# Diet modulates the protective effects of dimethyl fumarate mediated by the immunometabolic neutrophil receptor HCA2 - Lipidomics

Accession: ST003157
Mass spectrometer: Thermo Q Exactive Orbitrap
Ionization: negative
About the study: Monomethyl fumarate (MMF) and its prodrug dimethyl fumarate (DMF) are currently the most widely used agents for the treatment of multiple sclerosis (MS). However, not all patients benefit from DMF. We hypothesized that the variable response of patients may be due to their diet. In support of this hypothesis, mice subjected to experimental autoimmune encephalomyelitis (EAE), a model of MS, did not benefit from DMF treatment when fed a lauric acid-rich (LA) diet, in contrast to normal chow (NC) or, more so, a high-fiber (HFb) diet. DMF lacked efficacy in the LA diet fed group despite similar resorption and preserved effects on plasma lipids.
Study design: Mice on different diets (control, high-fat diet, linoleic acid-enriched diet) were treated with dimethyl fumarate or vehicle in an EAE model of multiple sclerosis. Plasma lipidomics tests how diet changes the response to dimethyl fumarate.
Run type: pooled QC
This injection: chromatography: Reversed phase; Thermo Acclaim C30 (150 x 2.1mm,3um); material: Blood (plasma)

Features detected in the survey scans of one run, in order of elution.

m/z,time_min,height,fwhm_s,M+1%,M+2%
793.5052,6.41,3.8e4,16,61,-
1119.7169,6.43,1.4e5,9,79,27
1234.7433,6.43,1.4e5,9,89,29
1356.7670,6.43,9.5e4,9,80,35
903.4661,6.43,3.0e4,11,90,-
555.4641,6.45,5.9e4,13,40,-
1133.6958,6.47,8.6e4,11,66,-
735.5320,6.47,5.7e4,11,42,-
616.4632,6.49,9.7e4,12,40,-
829.4896,6.49,8.0e4,8,49,-
738.8905,6.49,3.8e4,151,-,-
1388.7918,6.52,5.6e4,8,68,-
642.4402,6.52,5.4e4,9,55,-
854.5005,6.52,4.9e4,11,-,-
778.4158,6.52,3.1e4,7,31,-
769.5052,6.54,3.5e4,15,45,-
734.5445,6.61,3.1e4,8,-,-
805.4898,6.63,4.1e4,9,41,17
872.5478,6.63,3.8e4,15,49,23
688.5390,6.65,3.9e4,9,45,-
638.4421,6.65,3.3e4,12,40,-
761.5475,6.67,7.9e4,13,50,19
1470.8140,6.67,3.2e4,10,97,35
618.4790,6.70,2.8e5,10,36,10
1305.7569,6.72,6.8e4,9,72,31
772.5149,6.77,3.3e4,26,-,-
922.5634,6.79,4.0e4,14,69,-
830.5002,6.84,9.8e4,11,83,-
792.8629,6.84,4.4e4,122,-,-
611.4098,6.86,4.3e4,8,36,26
621.4384,6.88,1.3e5,10,45,-
738.5088,6.88,1.0e5,16,-,-
1127.4606,6.90,8.8e4,11,47,-
868.5154,6.90,3.8e4,8,79,-
1532.8344,6.90,3.2e4,11,-,-
1049.4453,6.90,2.9e4,10,-,-
991.4855,6.93,1.4e5,15,49,-
913.4688,6.93,4.1e4,20,56,-
1331.4216,6.93,4.1e4,8,-,-
732.5268,6.93,2.9e4,10,-,-
787.5233,6.95,3.2e5,11,51,-
855.5095,6.95,2.6e5,11,44,-
923.4984,6.95,1.9e5,11,51,-
1059.4733,6.95,1.3e5,11,47,-
604.4622,6.95,6.9e4,10,40,-
1195.4477,6.95,6.9e4,11,49,-
818.4989,6.95,6.8e4,13,-,-
1263.4338,6.95,5.4e4,11,51,-
890.5194,6.95,5.4e4,12,59,-
686.5218,6.95,5.3e4,9,52,-
981.4567,6.95,4.6e4,13,42,48
1026.4951,6.95,4.0e4,15,-,-
763.5117,6.95,3.0e4,17,-,-
822.5308,6.98,3.7e5,14,54,-
1516.8378,6.98,1.3e5,11,77,41
1472.8275,6.98,4.9e4,23,117,-
958.5048,6.98,4.8e4,10,62,-
1584.8244,6.98,4.0e4,6,-,-
1172.4753,6.98,3.5e4,6,-,-
709.5072,6.98,3.4e4,11,-,-
968.5136,7.00,8.8e4,9,73,-
1036.5017,7.00,7.3e4,9,45,-
714.8462,7.00,5.0e4,129,-,-
1289.7584,7.00,3.7e4,8,89,-
1765.9509,7.00,2.8e4,17,-,-
832.5392,7.03,2.9e5,11,59,22
900.5273,7.03,1.2e5,9,59,-
816.5413,7.03,5.2e4,16,78,-
806.4978,7.03,5.0e4,11,-,-
1104.4874,7.03,4.4e4,11,65,-
762.5082,7.03,4.4e4,14,-,-
995.4510,7.03,3.7e4,13,-,-
1094.4775,7.03,3.2e4,9,-,-
662.4770,7.05,3.5e5,13,37,10
1227.7474,7.05,3.5e5,10,76,51
1254.7662,7.05,3.1e5,10,81,37
1305.7639,7.05,2.3e5,9,90,44
1574.7408,7.05,1.9e5,10,80,39
1355.6755,7.05,1.2e5,9,78,55
1353.6763,7.05,9.6e4,9,68,-
961.6053,7.05,8.8e4,12,52,-
1237.7758,7.05,8.5e4,12,117,64
1321.7123,7.05,8.3e4,9,-,-
937.5816,7.05,7.0e4,9,-,-
1642.7277,7.05,6.2e4,8,80,-
1096.4958,7.05,5.7e4,15,-,-
715.5122,7.05,5.4e4,10,-,-
789.5285,7.05,5.3e4,25,-,-
625.4144,7.05,5.2e4,9,-,-
925.5055,7.05,3.8e4,16,-,-
993.4926,7.05,3.8e4,15,-,-
1352.7568,7.05,3.5e4,9,-,-
1198.4121,7.05,2.9e4,15,-,-
1506.7541,7.08,3.7e5,10,81,39
790.4859,7.08,1.5e5,13,47,-
926.4611,7.08,8.8e4,12,45,-
1062.4364,7.08,5.4e4,15,46,-
1170.5100,7.08,5.3e4,10,57,-
838.5412,7.08,5.1e4,8,74,-
768.4826,7.08,4.2e4,9,-,-
983.5880,7.08,4.2e4,10,-,-
945.8488,7.08,3.5e4,13,-,-
481.4262,7.08,3.2e4,13,-,-
528.9093,7.08,2.9e4,28,-,-
857.5188,7.11,2.3e5,10,52,19
966.5487,7.11,1.4e5,12,57,-
916.5343,7.11,1.4e5,16,58,-
749.5461,7.11,1.3e5,10,62,-
984.5208,7.11,1.1e5,16,46,-
858.4758,7.11,1.0e5,13,52,-
1034.5362,7.11,1.0e5,12,51,-
689.5244,7.11,6.8e4,8,-,-
994.4479,7.11,6.7e4,15,-,-
1102.5248,7.11,6.3e4,12,56,-
1354.7826,7.11,5.2e4,7,80,-
1256.4694,7.11,5.1e4,16,-,-
1225.4497,7.11,4.7e4,16,-,-
1207.7652,7.11,4.5e4,13,-,-
1130.4220,7.11,4.3e4,12,55,-
792.5398,7.11,4.1e4,15,-,-
949.5131,7.14,3.0e5,13,47,12
618.4774,7.14,1.4e5,10,-,-
1052.5080,7.14,6.5e4,21,89,53
1075.4586,7.14,5.9e4,11,76,62
1357.4400,7.14,5.3e4,15,-,-
1120.4956,7.14,5.1e4,21,61,-
1188.4836,7.14,4.5e4,13,-,-
843.5040,7.14,3.6e4,7,-,-
1044.5484,7.14,3.3e4,10,-,-
1017.5015,7.17,2.3e5,11,47,12
1085.4885,7.17,1.8e5,13,47,-
918.5482,7.17,1.8e5,11,45,-
688.4929,7.17,1.7e5,14,48,-
735.5217,7.17,8.9e4,10,31,22
816.5017,7.17,7.6e4,16,51,-
939.4852,7.17,7.5e4,11,48,-
871.4968,7.17,5.9e4,11,72,35
1007.4719,7.17,5.5e4,12,50,65
842.5558,7.17,5.1e4,15,54,-
986.5329,7.17,5.1e4,9,-,-
803.5092,7.17,5.0e4,13,-,-
1143.4473,7.17,3.8e4,12,-,-
762.5402,7.17,3.5e4,11,-,-
759.5672,7.17,3.4e4,13,-,-
1153.4757,7.20,1.1e5,13,50,-
1221.4619,7.20,8.6e4,16,52,-
1289.4494,7.20,6.9e4,19,64,-
884.4893,7.20,6.6e4,15,34,-
1020.4634,7.20,5.5e4,11,-,-
1542.8154,7.20,4.6e4,9,75,-
1425.4266,7.20,4.1e4,8,-,-
963.5291,7.20,3.3e4,10,-,-
1167.4907,7.20,3.1e4,10,-,-
966.5010,7.20,3.0e4,11,-,-
1167.7016,7.22,1.8e5,11,63,28
794.4988,7.22,1.8e5,11,49,16
1474.8278,7.22,1.8e5,10,59,27
844.5143,7.22,1.3e5,11,57,17
952.4766,7.22,5.4e4,14,53,-
645.5108,7.22,4.8e4,7,48,-
1235.6865,7.22,4.7e4,11,67,-
1473.8305,7.22,4.4e4,8,-,-
1303.6753,7.22,4.3e4,8,-,-
1211.4354,7.22,3.4e4,11,65,-
1219.6933,7.22,3.1e4,10,-,-
1151.7069,7.25,1.2e5,10,65,-
1081.7010,7.25,5.2e4,9,52,-
862.4867,7.25,3.5e4,9,56,-
1088.4540,7.25,3.3e4,19,-,-
1287.7439,7.27,4.9e4,9,47,-
1127.7080,7.27,4.7e4,9,-,-
924.4768,7.27,3.0e4,19,-,-
738.5090,7.30,2.0e5,12,44,-
866.5174,7.30,1.7e5,14,50,14
934.5055,7.30,1.5e5,14,53,15
1002.4929,7.30,1.1e5,14,51,-
670.5272,7.30,1.0e5,9,42,-
1070.4815,7.30,9.0e4,14,55,-
716.5336,7.30,8.4e4,8,51,-
1138.4684,7.30,7.8e4,14,44,-
706.5046,7.30,4.0e4,7,46,-
744.4832,7.30,3.0e4,9,-,-
582.8819,7.30,2.9e4,149,-,-
1396.7953,7.32,7.0e4,17,68,-
1206.4577,7.32,5.0e4,18,54,-
630.4781,7.32,3.9e4,10,-,-
1274.4473,7.32,3.9e4,15,68,-
812.5460,7.32,3.4e4,15,-,-
992.4637,7.32,3.1e4,10,-,-
760.4927,7.37,4.4e4,14,59,-
832.5100,7.39,3.2e4,20,-,-
1095.5119,7.39,3.1e4,12,-,-
656.4548,7.39,2.9e4,7,-,-
788.4311,7.39,2.9e4,14,-,-
652.4565,7.42,2.4e5,15,41,11
592.4348,7.42,1.7e5,15,40,-
598.2367,7.42,1.6e5,10,-,-
1214.4985,7.42,1.4e5,12,58,23
970.5771,7.42,1.4e5,8,-,-
815.5456,7.42,1.1e5,15,35,-
